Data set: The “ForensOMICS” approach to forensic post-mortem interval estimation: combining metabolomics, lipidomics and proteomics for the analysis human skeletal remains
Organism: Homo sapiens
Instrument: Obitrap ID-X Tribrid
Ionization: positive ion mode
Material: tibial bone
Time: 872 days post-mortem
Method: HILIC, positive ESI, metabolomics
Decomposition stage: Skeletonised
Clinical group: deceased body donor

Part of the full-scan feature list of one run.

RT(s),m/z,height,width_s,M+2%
705,121.966,7.0e4,24,-
705,133.085,4.9e4,186,-
706,173.461,6.9e4,4,-
706,282.904,4.8e4,72,-
707,494.811,2.6e5,2,-
707,471.795,1.5e5,2,-
707,303.883,1.1e5,3,-
707,470.811,5.2e4,3,-
707,202.227,1.4e5,6,-
707,173.460,7.9e4,3,-
713,343.874,4.4e4,99,-
714,494.810,8.8e4,2,-
716,174.134,1.1e5,5,-
734,143.996,1.5e5,82,-
739,130.159,2.4e5,5,-
739,303.883,1.3e5,2,-
741,813.570,4.3e4,5,-
748,226.890,4.3e4,15,-
750,139.987,5.5e4,29,-
751,184.985,8.7e4,25,-
751,494.811,5.7e4,12,-
752,164.920,9.7e4,28,-
752,294.877,4.9e4,15,-
752,287.860,4.8e4,14,-
754,118.086,3.7e5,23,-
754,130.159,2.8e5,27,-
754,382.837,5.4e4,4,-
754,376.820,5.2e4,3,-
754,173.461,4.8e4,5,-
755,236.947,3.9e4,13,-
756,386.829,5.9e4,13,-
756,403.855,4.6e4,11,-
756,506.777,3.9e4,9,-
757,381.874,1.3e5,9,-
757,252.976,6.6e4,8,-
757,248.021,6.3e4,4,-
757,501.822,5.7e4,8,-
757,283.906,5.1e4,9,-
757,257.932,4.7e4,11,-
757,363.015,4.2e4,4,-
757,137.983,3.9e4,9,-
757,712.950,3.9e4,5,-
758,481.902,5.1e4,7,-
758,496.867,4.4e4,7,-
758,366.909,1.1e5,9,-
758,486.858,6.5e4,9,-
758,367.971,5.3e4,6,-
758,482.964,4.9e4,6,-
760,371.864,7.3e4,14,-
760,491.813,4.4e4,14,-
761,292.941,6.5e4,15,-
761,269.925,5.9e4,13,-
762,142.938,1.4e5,23,-
762,262.887,1.3e5,21,-
766,297.896,5.8e4,22,-
767,287.860,6.0e4,13,-
767,284.869,3.9e4,12,-
769,125.986,4.2e5,104,-
769,121.966,8.5e4,83,-
769,164.920,7.2e4,17,-
778,152.036,4.6e4,15,-
778,146.029,3.9e4,14,-
778,151.035,4.2e5,14,15
778,128.019,3.2e5,10,-
778,239.966,4.2e4,18,-
779,110.008,1.9e5,12,-
780,202.997,9.5e4,11,-
780,129.020,4.2e4,15,-
780,130.016,5.1e4,13,-
783,281.919,3.8e4,13,-
784,494.811,1.8e5,3,-
784,471.795,1.3e5,2,-
784,303.883,9.6e4,3,-
784,470.810,4.6e4,3,-
788,173.461,5.8e4,2,-
792,494.811,1.0e5,2,-
792,303.883,7.9e4,3,-
792,471.795,7.1e4,3,-
795,124.087,5.6e4,3,-
800,173.460,5.7e4,2,-
801,494.811,5.5e4,7,-
805,125.986,4.8e5,8,-
807,130.159,2.0e5,9,-
808,294.877,4.2e4,32,-
809,494.810,1.2e5,2,-
809,471.794,9.8e4,3,-
812,288.921,7.8e4,28,-
813,226.890,5.2e4,35,-
815,494.811,9.3e4,4,-
815,303.883,8.1e4,6,-
815,173.461,5.2e4,5,-
816,222.919,4.3e4,27,-
816,418.879,4.3e4,13,-
817,130.159,1.8e5,20,-
818,306.871,4.0e4,34,-
821,325.915,5.1e4,23,-
822,307.905,6.2e4,26,-
822,126.989,9.9e4,7,-
822,239.966,4.1e4,31,-
823,474.832,2.3e5,15,-
823,362.885,2.3e5,16,-
823,385.902,1.3e5,16,-
823,448.833,7.4e4,16,-
823,386.863,6.1e4,24,-
823,300.915,5.5e4,26,-
823,516.820,5.0e4,23,-
823,318.875,4.4e4,16,-
823,492.843,4.3e4,11,-
824,282.904,3.6e5,37,-
824,344.875,2.2e5,16,-
824,412.862,1.9e5,23,-
824,250.938,1.0e5,16,-
824,542.819,1.0e5,17,-
824,604.789,8.9e4,14,-
824,480.849,6.5e4,27,-
824,430.872,3.8e4,8,-
824,214.917,4.9e5,16,-
824,273.954,1.0e5,17,-
824,129.979,8.5e4,19,-
824,112.978,6.1e4,20,-
824,144.992,6.0e4,19,-
824,129.981,5.7e4,14,-
824,185.023,5.5e4,15,-
825,672.777,4.2e4,15,-
825,391.858,4.1e4,23,-
826,461.802,6.4e4,13,-
826,162.007,8.0e4,27,-
826,529.789,3.9e4,23,-
826,265.902,3.8e4,3,-
826,610.746,3.8e4,12,-
827,494.810,3.4e5,2,-
827,471.794,2.5e5,3,-
827,303.883,1.3e5,2,-
827,275.887,7.5e4,10,-
827,489.805,6.9e4,3,-
827,316.913,5.9e4,13,-
827,392.814,4.9e4,2,-
827,118.086,1.6e5,7,-
828,102.970,1.2e5,34,-
828,124.087,5.2e4,2,-
828,145.000,4.8e4,29,-
831,126.989,1.1e5,16,-
835,494.810,1.5e5,4,-
835,303.883,1.1e5,4,-
835,471.795,9.2e4,3,-
841,494.810,1.1e5,4,-
842,124.087,1.7e5,2,-
854,494.811,1.0e5,5,-
854,471.795,7.0e4,4,-
856,125.989,4.4e4,16,-
860,124.087,6.7e4,3,-
866,173.460,3.8e4,3,-
869,118.086,1.9e5,10,-
873,118.086,1.8e5,11,-
877,494.811,1.1e5,2,-
877,471.795,7.8e4,2,-
886,124.087,6.9e4,11,-
